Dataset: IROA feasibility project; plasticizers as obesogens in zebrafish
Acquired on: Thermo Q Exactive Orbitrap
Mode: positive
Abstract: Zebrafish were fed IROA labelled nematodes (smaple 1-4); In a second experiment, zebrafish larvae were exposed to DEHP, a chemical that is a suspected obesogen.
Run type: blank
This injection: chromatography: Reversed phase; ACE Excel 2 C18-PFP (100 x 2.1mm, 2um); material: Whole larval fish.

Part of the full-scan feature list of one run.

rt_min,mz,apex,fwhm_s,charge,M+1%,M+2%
9.99,102.062,7.6e4,1,-,-,-
10.00,99.014,6.7e4,1,-,-,-
10.00,90.507,5.9e4,3,-,-,-
10.00,239.164,4.9e4,2,-,-,-
10.00,152.046,1.7e5,3,-,-,-
10.00,143.555,6.2e4,3,-,-,-
10.00,153.559,3.9e4,2,-,-,-
10.00,174.542,7.9e4,3,-,-,-
10.01,361.106,1.7e5,3,1,13,-
10.01,194.052,1.0e5,3,2,16,-
10.01,108.536,9.9e4,3,-,-,-
10.01,366.084,8.0e4,3,-,-,-
10.01,155.022,6.9e4,3,-,-,-
10.01,563.258,5.7e4,2,-,-,-
10.01,195.138,4.2e4,5,-,-,-
10.01,103.054,4.0e4,2,-,-,-
10.01,140.528,3.9e4,1,-,-,-
10.01,248.052,2.3e5,2,-,-,-
10.01,150.523,2.2e5,3,-,-,-
10.01,326.096,2.0e5,3,1,9,-
10.01,305.044,1.9e5,3,1,10,-
10.01,172.057,1.9e5,3,2,22,-
10.01,201.055,1.7e5,2,2,23,-
10.01,585.238,1.4e5,2,1,32,-
10.01,385.606,1.4e5,2,2,33,-
10.01,208.060,1.3e5,2,-,-,-
10.01,413.639,1.2e5,2,2,41,-
10.01,273.075,1.2e5,2,-,-,-
10.01,882.337,1.2e5,2,-,-,-
10.01,175.536,1.1e5,3,-,-,-
10.01,159.530,1.1e5,3,-,-,-
10.01,118.065,1.1e5,2,-,-,-
10.01,221.092,1.0e5,4,-,-,-
10.01,77.038,1.0e5,2,-,-,-
10.01,582.235,8.6e4,1,2,56,-
10.01,629.204,8.2e4,2,1,20,-
10.01,501.156,8.0e4,2,1,24,-
10.01,120.056,7.0e4,3,-,-,-
10.01,152.036,6.3e4,1,-,-,-
10.01,323.055,5.9e4,2,-,-,-
10.01,883.330,5.6e4,2,-,-,-
10.01,904.314,4.9e4,2,-,-,-
10.01,137.059,4.6e4,3,-,-,-
10.01,160.530,4.3e4,3,-,-,-
10.01,98.097,4.1e4,1,-,-,-
10.01,107.048,2.7e5,2,1,12,-
10.01,160.550,2.2e5,2,2,10,-
10.01,357.575,1.9e5,1,2,33,-
10.01,141.518,1.6e5,3,-,-,-
10.01,91.054,1.5e5,3,-,-,-
10.01,320.089,1.4e5,2,1,24,-
10.01,132.512,1.3e5,3,-,-,-
10.01,401.101,1.2e5,2,-,-,-
10.01,346.069,1.1e5,3,-,-,-
10.01,441.671,9.3e4,1,2,44,-
10.01,200.164,8.2e4,7,-,-,-
10.01,168.536,5.3e4,1,-,-,-
10.01,105.042,5.3e4,5,-,-,-
10.01,445.089,5.1e4,2,-,-,-
10.01,108.518,5.0e4,1,-,-,-
10.01,489.081,4.9e4,2,-,-,-
10.01,164.046,4.9e4,2,-,-,-
10.01,165.550,4.4e4,2,-,-,-
10.01,261.055,4.2e4,2,-,-,-
10.01,221.568,4.1e4,2,-,-,-
10.01,238.143,4.0e4,1,-,-,-
10.01,242.174,3.7e4,1,-,-,-
10.02,111.541,3.0e5,4,-,-,-
10.02,131.031,2.3e5,3,-,-,-
10.02,601.208,1.7e5,2,1,33,-
10.02,164.069,9.7e4,3,-,-,-
10.02,143.031,7.4e4,3,-,-,-
10.02,186.149,4.9e4,17,-,-,-
10.02,84.057,4.7e4,3,-,-,-
10.02,182.544,4.1e4,2,-,-,-
10.02,131.523,3.7e4,2,-,-,-
10.02,152.561,1.9e5,3,2,31,-
10.02,164.028,1.0e5,2,-,-,-
10.02,121.065,8.9e4,2,-,-,-
10.02,140.538,8.1e4,3,-,-,-
10.02,379.117,5.1e4,3,-,-,-
10.02,246.046,4.6e4,2,-,-,-
10.02,139.018,1.8e5,162,-,-,-
10.02,402.132,1.0e5,3,1,23,-
10.02,327.192,9.5e4,3,-,-,-
10.02,313.175,5.3e4,2,-,-,-
10.02,205.097,5.1e4,2,-,-,-
10.02,277.027,4.2e4,2,-,-,-
10.02,261.159,3.8e4,2,-,-,-
10.03,113.036,9.0e4,4,-,-,-
10.03,100.529,4.5e4,3,-,-,-
10.03,84.081,3.9e4,2,-,-,-
10.03,197.153,3.7e4,4,-,-,-
10.03,151.112,1.8e5,23,-,-,-
10.03,198.710,4.8e4,19,-,-,-
10.03,77.999,4.5e4,59,-,-,-
10.03,255.158,4.0e4,3,-,-,-
10.03,169.122,1.9e5,22,1,13,-
10.03,89.507,1.7e5,3,-,-,-
10.03,252.156,1.0e5,2,1,15,-
